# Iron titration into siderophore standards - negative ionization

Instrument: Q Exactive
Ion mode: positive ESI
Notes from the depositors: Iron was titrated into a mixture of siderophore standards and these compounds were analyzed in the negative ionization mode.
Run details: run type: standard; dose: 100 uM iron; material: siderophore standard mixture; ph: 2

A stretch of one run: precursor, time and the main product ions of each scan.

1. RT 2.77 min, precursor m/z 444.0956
peak	mass	rel. int.
1	112.0761	30
2	157.9903	40
3	199.0165	117
4	224.9963	30
5	283.0241	51
6	301.0352	145
7	309.0415	38
8	313.0353	55
9	398.0885	999
10	403.0923	76

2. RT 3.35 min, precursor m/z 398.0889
peak	mass	rel. int.
1	166.9898	46
2	185.0004	40
3	199.0164	164
4	224.9958	51
5	241.0137	38
6	301.0367	147
7	309.0406	41
8	312.1124	64
9	312.1446	48
10	398.0886	999

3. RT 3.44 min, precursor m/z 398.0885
peak	mass	rel. int.
1	78.0313	35
2	157.9896	45
3	166.9898	37
4	182.0141	45
5	199.0166	143
6	283.0254	44
7	301.0359	109
8	312.0976	66
9	312.1381	65
10	398.0886	999

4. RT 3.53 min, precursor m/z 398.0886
peak	mass	rel. int.
1	78.0301	72
2	157.9904	57
3	182.0135	53
4	199.0175	181
5	241.0134	59
6	301.0354	143
7	312.0969	114
8	312.1330	78
9	313.0361	52
10	398.0884	999

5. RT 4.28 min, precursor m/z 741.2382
peak	mass	rel. int.
1	112.0764	93
2	201.0314	162
3	370.0940	205
4	398.0884	255
5	455.1097	94
6	512.1313	80
7	541.1588	94
8	569.1533	320
9	713.2372	98
10	741.2375	999

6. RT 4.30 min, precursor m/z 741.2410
peak	mass	rel. int.
1	168.1021	115
2	201.0322	125
3	370.0921	139
4	398.0889	269
5	427.1165	93
6	455.1097	140
7	541.1558	109
8	569.1544	314
9	713.2409	129
10	741.2383	999

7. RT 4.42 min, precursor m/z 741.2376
peak	mass	rel. int.
1	199.0181	107
2	201.0336	103
3	324.8143	74
4	370.0909	131
5	398.0875	280
6	455.1119	115
7	541.1588	135
8	569.1528	286
9	713.2508	91
10	741.2366	999

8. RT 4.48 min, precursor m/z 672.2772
peak	mass	rel. int.
1	78.0051	113
2	78.0090	65
3	109.9734	45
4	171.9692	51
5	312.0019	85
6	312.0318	116
7	345.3244	56
8	405.7562	50
9	469.5632	51
10	672.2764	999

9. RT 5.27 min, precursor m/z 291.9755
peak	mass	rel. int.
1	223.0131	999
2	224.9922	205
3	240.9647	119
4	241.0235	764
5	242.9443	126
6	243.0028	128
7	251.0080	563
8	252.9283	836
9	268.9597	686
10	269.0188	173

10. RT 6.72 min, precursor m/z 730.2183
peak	mass	rel. int.
1	78.0269	69
2	78.0313	89
3	141.1022	62
4	312.1020	117
5	312.1375	134
6	511.1655	80
7	533.1473	57
8	577.1737	53
9	594.2048	81
10	730.2180	999

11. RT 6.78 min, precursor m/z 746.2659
peak	mass	rel. int.
1	78.0290	71
2	130.0002	61
3	312.0781	68
4	312.1114	110
5	312.1410	101
6	430.2065	333
7	474.2322	999
8	610.2496	757
9	744.6460	57
10	746.2650	797

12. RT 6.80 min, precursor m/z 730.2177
peak	mass	rel. int.
1	306.7859	69
2	312.0963	99
3	312.1254	102
4	493.1501	72
5	511.1653	65
6	533.1500	85
7	549.1517	65
8	577.1785	101
9	594.2103	58
10	730.2169	999

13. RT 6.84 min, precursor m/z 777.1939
peak	mass	rel. int.
1	379.1059	122
2	404.1136	125
3	405.1257	276
4	462.1447	238
5	540.1309	488
6	597.1521	999
7	623.1631	108
8	641.1783	488
9	733.1666	131
10	777.1960	323

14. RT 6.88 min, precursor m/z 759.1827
peak	mass	rel. int.
1	194.0805	64
2	347.0562	89
3	348.0641	246
4	361.0992	89
5	365.0669	58
6	404.1145	267
7	405.1223	416
8	540.1304	112
9	623.1675	769
10	759.1834	999

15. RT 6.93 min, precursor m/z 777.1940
peak	mass	rel. int.
1	348.0641	164
2	404.1145	235
3	405.1238	291
4	462.1425	304
5	488.1226	145
6	540.1331	381
7	597.1522	999
8	641.1782	210
9	733.1672	236
10	777.1946	311

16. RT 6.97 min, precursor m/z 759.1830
peak	mass	rel. int.
1	312.0960	65
2	347.0576	96
3	348.0638	192
4	361.0975	79
5	365.0676	59
6	404.1139	219
7	405.1221	386
8	540.1308	137
9	623.1685	688
10	759.1841	999

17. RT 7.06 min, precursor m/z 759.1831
peak	mass	rel. int.
1	77.9947	80
2	311.9738	103
3	312.0056	111
4	312.0368	107
5	348.0649	179
6	404.1142	177
7	405.1217	242
8	540.1273	96
9	623.1664	605
10	759.1836	999

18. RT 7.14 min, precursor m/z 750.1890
peak	mass	rel. int.
1	78.0165	59
2	78.0205	55
3	312.0620	73
4	312.0920	76
5	312.1215	66
6	341.9353	45
7	357.1172	41
8	513.1260	585
9	531.1352	300
10	750.1894	999

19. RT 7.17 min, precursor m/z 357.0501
peak	mass	rel. int.
1	91.0580	999
2	291.9608	79
3	301.9268	150
4	314.9340	641
5	315.9403	75
6	324.9873	221
7	332.9451	487
8	333.9524	109
9	341.0192	85
10	342.9980	288

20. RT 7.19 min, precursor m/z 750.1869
peak	mass	rel. int.
1	78.0240	67
2	226.8080	57
3	312.0457	81
4	312.0774	120
5	312.1064	100
6	403.1644	63
7	513.1248	492
8	531.1337	190
9	555.5486	58
10	750.1881	999

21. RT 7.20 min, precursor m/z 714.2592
peak	mass	rel. int.
1	137.0233	64
2	285.1052	99
3	312.0785	64
4	312.1071	64
5	477.1933	72
6	478.1796	89
7	495.2056	129
8	521.1835	67
9	578.2434	274
10	714.2589	999

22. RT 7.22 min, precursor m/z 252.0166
peak	mass	rel. int.
1	187.9266	45
2	210.9414	77
3	219.8768	65
4	228.9140	50
5	228.9522	109
6	229.0010	999
7	229.0205	175
8	230.9992	155
9	247.0121	208
10	252.0175	92

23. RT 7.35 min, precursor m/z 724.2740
peak	mass	rel. int.
1	137.0234	625
2	141.1027	252
3	194.0814	999
4	210.0762	186
5	277.1178	222
6	351.2034	169
7	443.1921	229
8	487.2191	899
9	588.2589	162
10	724.2817	356

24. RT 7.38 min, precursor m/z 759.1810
peak	mass	rel. int.
1	137.0234	66
2	347.0565	87
3	348.0643	273
4	361.0984	97
5	365.0668	75
6	404.1145	281
7	405.1223	506
8	540.1309	124
9	623.1675	859
10	759.1834	999

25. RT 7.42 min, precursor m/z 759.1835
peak	mass	rel. int.
1	137.0233	63
2	347.0558	74
3	348.0643	280
4	361.0992	83
5	365.0668	74
6	404.1144	269
7	405.1225	427
8	540.1313	112
9	623.1677	811
10	759.1835	999

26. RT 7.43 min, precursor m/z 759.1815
peak	mass	rel. int.
1	194.0814	62
2	347.0565	60
3	348.0646	232
4	361.0971	100
5	365.0663	70
6	404.1142	253
7	405.1224	443
8	540.1304	105
9	623.1676	829
10	759.1833	999

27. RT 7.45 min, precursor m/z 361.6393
peak	mass	rel. int.
1	137.0235	999
2	138.0268	93
3	141.1024	124
4	153.0184	150
5	192.0655	49
6	194.0812	48
7	233.0927	45
8	277.1185	74
9	286.1331	36
10	293.1411	48

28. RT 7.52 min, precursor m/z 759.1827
peak	mass	rel. int.
1	137.0238	75
2	347.0583	51
3	348.0645	268
4	361.0982	92
5	365.0684	54
6	404.1140	322
7	405.1231	358
8	540.1307	93
9	623.1674	772
10	759.1832	999

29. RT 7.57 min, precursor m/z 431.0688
peak	mass	rel. int.
1	91.0580	594
2	93.0372	27
3	114.0738	47
4	133.0654	44
5	137.0238	20
6	326.9636	27
7	344.9767	999
8	367.9933	35
9	399.0092	20
10	415.0368	269

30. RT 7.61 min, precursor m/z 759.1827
peak	mass	rel. int.
1	78.0093	104
2	312.0185	125
3	312.0487	120
4	348.0635	254
5	361.0986	90
6	404.1136	327
7	405.1228	361
8	540.1320	123
9	623.1687	847
10	759.1813	999

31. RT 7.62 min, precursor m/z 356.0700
peak	mass	rel. int.
1	91.0580	709
2	92.0571	84
3	137.0233	64
4	269.9785	197
5	285.0100	285
6	286.0099	790
7	304.0219	83
8	309.9005	70
9	311.9307	63
10	356.0709	999

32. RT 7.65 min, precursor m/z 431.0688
peak	mass	rel. int.
1	91.0579	781
2	114.0736	34
3	155.0710	48
4	312.0107	27
5	312.0433	32
6	312.0729	33
7	326.9666	27
8	344.9765	999
9	367.9950	35
10	415.0371	277

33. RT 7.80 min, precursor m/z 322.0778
peak	mass	rel. int.
1	265.0200	12
2	266.9992	28
3	281.0509	155
4	283.0304	127
5	299.0620	999

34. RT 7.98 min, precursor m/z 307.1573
peak	mass	rel. int.
1	213.0067	210
2	214.9858	416
3	229.0017	999
4	232.9960	115
5	239.0585	157
6	241.0376	156
7	247.0119	169
8	255.0535	198
9	257.0328	326
10	307.1576	443

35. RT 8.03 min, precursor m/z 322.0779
peak	mass	rel. int.
1	91.0579	12
2	97.1015	11
3	263.2365	10
4	265.0201	12
5	266.9994	35
6	281.0510	161
7	283.0305	159
8	299.0618	999
9	312.0209	11
10	322.0804	10

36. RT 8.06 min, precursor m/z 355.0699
peak	mass	rel. int.
1	91.0580	819
2	95.0164	142
3	137.0235	465
4	138.0266	197
5	268.9789	243
6	285.0099	999
7	303.0208	127
8	308.9009	122
9	332.3054	138
10	355.0699	810

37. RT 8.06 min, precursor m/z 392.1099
peak	mass	rel. int.
1	167.0556	341
2	224.0643	517
3	225.0620	536
4	226.0430	503
5	226.0626	472
6	227.0402	651
7	228.0411	488
8	300.0600	335
9	301.0594	452
10	302.0600	999

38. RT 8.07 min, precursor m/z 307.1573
peak	mass	rel. int.
1	213.0067	225
2	214.9861	402
3	229.0016	999
4	230.9809	131
5	239.0590	154
6	241.0371	124
7	247.0116	156
8	255.0540	168
9	257.0327	326
10	307.1577	474

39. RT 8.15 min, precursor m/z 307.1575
peak	mass	rel. int.
1	197.0119	114
2	213.0068	208
3	214.9859	409
4	229.0016	999
5	230.9813	128
6	239.0584	143
7	247.0122	140
8	255.0535	226
9	257.0327	314
10	307.1576	399

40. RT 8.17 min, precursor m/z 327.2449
peak	mass	rel. int.
1	77.0060	126
2	81.0709	15
3	83.0864	14
4	95.0165	411
5	95.0863	17
6	97.1020	17
7	118.0323	26
8	295.2274	12
9	312.0381	12
10	327.2487	999

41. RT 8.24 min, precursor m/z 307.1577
peak	mass	rel. int.
1	213.0062	216
2	214.9861	418
3	225.0427	124
4	229.0017	999
5	239.0588	159
6	241.0378	156
7	247.0121	187
8	255.0536	185
9	257.0331	307
10	307.1578	465

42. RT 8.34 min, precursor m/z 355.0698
peak	mass	rel. int.
1	75.0270	139
2	91.0580	925
3	95.0168	269
4	137.0240	409
5	138.0274	184
6	268.9785	301
7	285.0093	999
8	314.2192	276
9	332.3073	287
10	355.0707	942

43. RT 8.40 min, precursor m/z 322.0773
peak	mass	rel. int.
1	78.0066	29
2	263.2370	26
3	266.9990	18
4	281.0515	142
5	281.2671	137
6	283.0304	108
7	299.0618	999
8	312.0026	35
9	312.0379	37
10	312.0670	29

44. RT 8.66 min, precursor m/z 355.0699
peak	mass	rel. int.
1	78.0186	118
2	91.0580	623
3	137.0235	316
4	268.9787	173
5	285.0102	770
6	303.0228	108
7	308.9001	163
8	312.0695	127
9	312.1015	116
10	355.0703	999

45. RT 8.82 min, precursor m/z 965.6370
peak	mass	rel. int.
1	78.0140	104
2	78.0178	84
3	190.0614	62
4	312.0364	99
5	312.0671	107
6	312.0954	64
7	334.0402	62
8	770.6959	71
9	870.5713	63
10	965.6395	999
